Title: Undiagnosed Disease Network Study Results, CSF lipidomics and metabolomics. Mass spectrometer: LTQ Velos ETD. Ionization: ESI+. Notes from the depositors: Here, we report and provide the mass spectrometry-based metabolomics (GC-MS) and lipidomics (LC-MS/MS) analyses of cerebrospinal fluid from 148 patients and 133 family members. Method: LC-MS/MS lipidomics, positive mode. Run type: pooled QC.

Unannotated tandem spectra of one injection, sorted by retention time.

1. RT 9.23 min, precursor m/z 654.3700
637.388 100
636.434 9
569.220 9
596.328 5
594.171 5
598.237 4

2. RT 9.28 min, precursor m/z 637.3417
353.189 100
637.346 93
581.228 65
581.299 60
525.173 32
165.032 16
393.088 15
525.236 14
297.126 12
241.063 8
337.025 7
469.116 5

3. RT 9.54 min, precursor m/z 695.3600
184.146 100
414.261 51
635.300 47
677.395 46
637.491 21
413.345 17
678.398 14
565.398 11
621.388 11
185.142 11
610.413 11
365.249 10
676.680 8
607.596 8
651.365 8
503.669 8
686.941 7
664.727 6
613.067 6
513.209 5
597.269 5
369.432 5

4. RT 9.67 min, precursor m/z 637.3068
637.306 100
581.244 22
393.087 10
525.181 8
337.025 3
449.150 3
184.074 2
469.119 2
147.117 1

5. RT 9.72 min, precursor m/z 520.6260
462.567 100
503.331 72
502.404 13

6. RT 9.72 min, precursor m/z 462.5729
145.072 100
143.082 42
162.099 11
144.066 6

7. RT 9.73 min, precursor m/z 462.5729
445.530 100
145.051 79
143.094 32
429.652 6
304.220 4

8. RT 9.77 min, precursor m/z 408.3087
250.195 100
221.170 91
266.162 81
362.326 70
406.329 52
408.307 42
249.162 40
390.308 31
222.166 26
391.220 22
220.148 22
294.151 10
295.115 7
348.177 6
248.231 6
334.407 6
267.171 5
181.191 5
349.293 5
350.155 4

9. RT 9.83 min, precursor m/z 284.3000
267.260 100
266.252 59
249.252 44
248.219 19
224.259 16
247.266 7
165.209 4
110.086 4

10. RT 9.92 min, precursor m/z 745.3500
687.299 100
631.237 60
745.343 36
133.086 25
184.074 21
387.150 10
571.361 7
542.203 6
618.772 6
422.358 6
651.822 6
142.868 6
502.323 6
435.434 6
367.040 6
637.470 6
292.340 6
555.245 5
655.724 5
222.231 5

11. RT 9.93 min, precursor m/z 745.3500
687.328 100
727.658 20
728.588 18

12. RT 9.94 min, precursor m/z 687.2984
631.237 100
575.174 92
387.150 79
331.087 33
198.993 28
519.112 19
687.300 19
